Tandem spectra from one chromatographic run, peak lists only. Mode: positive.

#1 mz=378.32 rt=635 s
(111.0076 18),
(129.0182 838),
(139.0025 28),
(143.0704 12),
(157.0132 64),
(161.0808 12),
(185.0808 646),
(259.1538 123),
(297.2054 11),
(378.3157 1000)

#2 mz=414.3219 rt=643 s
(85.1013 211),
(89.0598 500),
(93.0699 84),
(121.0648 682),
(133.0859 259),
(165.0911 485),
(177.1122 73),
(209.1172 125),
(271.1539 1000),
(397.2950 77)

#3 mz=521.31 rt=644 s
(111.0053 10),
(155.0317 13),
(199.0579 10),
(223.0639 119),
(225.0431 143),
(227.0224 23),
(281.0506 16),
(283.0303 11),
(299.0614 156),
(521.3085 1000)

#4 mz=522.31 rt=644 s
(223.0640 293),
(224.0645 231),
(225.0432 434),
(226.0435 312),
(227.0224 91),
(228.0222 41),
(282.0504 39),
(299.0615 367),
(300.0620 443),
(522.3114 1000)

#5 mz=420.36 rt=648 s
(111.0077 11),
(129.0182 357),
(139.0026 71),
(157.0133 233),
(185.0809 274),
(213.0759 47),
(217.0345 73),
(259.1539 104),
(273.0967 27),
(420.3628 1000)

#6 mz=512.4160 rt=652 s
(85.1013 184),
(89.0598 1000),
(97.1012 43),
(117.0910 56),
(133.0860 557),
(177.1122 162),
(257.2476 70),
(301.2734 49),
(327.2013 82),
(495.3893 115)

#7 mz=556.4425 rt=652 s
(85.1014 162),
(89.0599 1000),
(91.0576 87),
(117.0912 85),
(133.0861 632),
(177.1124 207),
(257.2481 77),
(418.9960 194),
(489.0567 143),
(539.4139 104)

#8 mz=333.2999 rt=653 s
(81.0700 35),
(85.1013 560),
(89.0598 1000),
(95.0856 37),
(107.0702 57),
(133.0860 196),
(151.0966 527),
(161.1325 35),
(227.1794 37),
(283.2420 167)

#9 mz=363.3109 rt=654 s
(85.1014 165),
(89.0598 1000),
(97.1013 27),
(107.0704 63),
(133.0860 373),
(151.0966 54),
(177.1123 70),
(195.1229 183),
(322.2275 19),
(363.3100 43)

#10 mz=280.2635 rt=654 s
(81.0701 896),
(83.0857 536),
(95.0856 980),
(97.1013 440),
(109.1013 711),
(121.1012 328),
(123.1169 357),
(245.2265 724),
(263.2370 1000),
(280.2627 739)

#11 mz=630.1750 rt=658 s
(91.0574 257),
(223.0638 364),
(225.0430 335),
(281.0505 100),
(285.0094 311),
(297.0821 78),
(299.0613 1000),
(355.0701 603),
(359.0286 96),
(429.0887 63)

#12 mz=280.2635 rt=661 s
(81.0701 848),
(83.0858 517),
(95.0856 1000),
(97.1013 408),
(109.1013 669),
(123.1170 376),
(133.1013 361),
(245.2266 599),
(263.2369 742),
(280.2597 612)

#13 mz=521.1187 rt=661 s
(91.0574 22),
(167.0555 30),
(207.0313 15),
(223.0639 777),
(225.0430 962),
(227.0222 166),
(281.0504 103),
(283.0302 71),
(299.0614 1000),
(447.3470 29)

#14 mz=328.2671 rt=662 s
(81.0701 350),
(83.0857 271),
(95.0856 374),
(97.1014 219),
(109.1013 294),
(245.2269 442),
(263.2369 405),
(280.2636 354),
(287.2403 1000),
(328.2625 992)

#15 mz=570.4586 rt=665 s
(85.1013 155),
(89.0598 1000),
(133.0860 606),
(177.1124 207),
(223.0639 152),
(225.0434 99),
(227.2008 217),
(237.0793 248),
(271.2636 83),
(299.0614 196)

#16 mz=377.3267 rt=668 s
(85.1015 143),
(89.0598 1000),
(95.0857 44),
(97.1011 33),
(107.0702 36),
(109.1014 33),
(111.1171 85),
(133.0861 347),
(195.1226 192),
(336.2428 295)

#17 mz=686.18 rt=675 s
(91.0574 335),
(223.0640 463),
(225.0433 460),
(285.0096 381),
(297.0820 130),
(299.0615 1000),
(355.0703 978),
(359.0287 153),
(371.1017 165),
(429.0895 160)

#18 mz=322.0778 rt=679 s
(82.9815 15),
(91.0572 20),
(108.0227 16),
(217.0241 16),
(263.9240 16),
(281.0511 117),
(283.0303 156),
(299.0617 1000),
(304.2093 20)

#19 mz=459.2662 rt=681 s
(263.0480 19),
(291.0780 408),
(347.1411 390),
(403.2037 1000),
(459.2654 123)

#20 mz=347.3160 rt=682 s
(83.0857 19),
(85.1014 160),
(89.0598 1000),
(97.1013 20),
(107.0703 61),
(130.0866 21),
(133.0860 208),
(151.0967 329),
(297.2576 23)

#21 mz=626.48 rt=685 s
(91.0575 328),
(223.0634 158),
(237.0800 183),
(283.2631 1000),
(285.0103 153),
(293.0873 269),
(297.0473 216),
(299.0612 218),
(353.0544 335),
(427.0733 621)

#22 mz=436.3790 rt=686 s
(77.0602 54),
(87.0442 334),
(89.0600 84),
(95.0859 51),
(103.0756 77),
(109.1013 91),
(154.1228 663),
(163.0966 221),
(171.1381 141),
(172.1334 1000)

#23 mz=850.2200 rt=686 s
(91.0574 1000),
(167.0557 498),
(181.0712 525),
(285.0094 762),
(299.0615 586),
(344.9767 499),
(355.0703 906),
(359.0290 626),
(415.0375 341),
(519.1020 675)

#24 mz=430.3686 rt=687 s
(81.0699 110),
(93.0700 1000),
(105.0700 109),
(107.0855 118),
(110.0964 255),
(133.1013 881),
(150.1281 126),
(151.1119 586),
(168.1385 543),
(430.3685 614)

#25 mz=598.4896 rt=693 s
(83.0858 40),
(85.1012 153),
(89.0598 1000),
(97.1014 72),
(133.0860 511),
(177.1127 178),
(255.2319 82),
(299.2948 44),
(371.2278 72),
(581.4626 75)

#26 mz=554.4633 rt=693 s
(85.1013 168),
(89.0598 1000),
(97.1012 75),
(133.0860 623),
(177.1124 187),
(299.2937 59),
(327.2003 106),
(355.0693 58),
(447.3471 50),
(537.4370 118)

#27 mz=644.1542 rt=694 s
(91.0574 381),
(167.0555 424),
(237.0794 1000),
(299.0610 295),
(359.0289 240),
(371.0645 163),
(387.0601 218),
(418.9953 159),
(475.0037 229),
(563.0748 344)

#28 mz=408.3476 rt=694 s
(84.0809 62),
(95.0493 24),
(97.1016 18),
(109.1014 60),
(112.0758 897),
(126.0914 177),
(144.1021 1000),
(144.1384 207),
(152.1075 17),
(358.3107 18)

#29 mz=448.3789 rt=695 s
(95.0855 57),
(109.1013 113),
(119.0858 24),
(137.0964 39),
(154.1227 457),
(166.1226 40),
(186.1490 1000),
(398.3377 23),
(416.3518 51),
(448.3843 497)

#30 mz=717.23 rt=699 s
(91.0574 1000),
(237.0793 834),
(238.0803 471),
(285.0100 510),
(299.0612 588),
(300.0611 340),
(355.0707 667),
(356.0712 693),
(359.0296 590),
(360.0286 482)

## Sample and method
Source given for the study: environmental samples
Instrument: Q Exactive
Preparation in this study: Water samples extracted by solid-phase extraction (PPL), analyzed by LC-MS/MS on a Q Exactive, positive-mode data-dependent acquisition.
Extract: solid-phase extraction (PPL)
Setting: coral reef, Moorea
Material: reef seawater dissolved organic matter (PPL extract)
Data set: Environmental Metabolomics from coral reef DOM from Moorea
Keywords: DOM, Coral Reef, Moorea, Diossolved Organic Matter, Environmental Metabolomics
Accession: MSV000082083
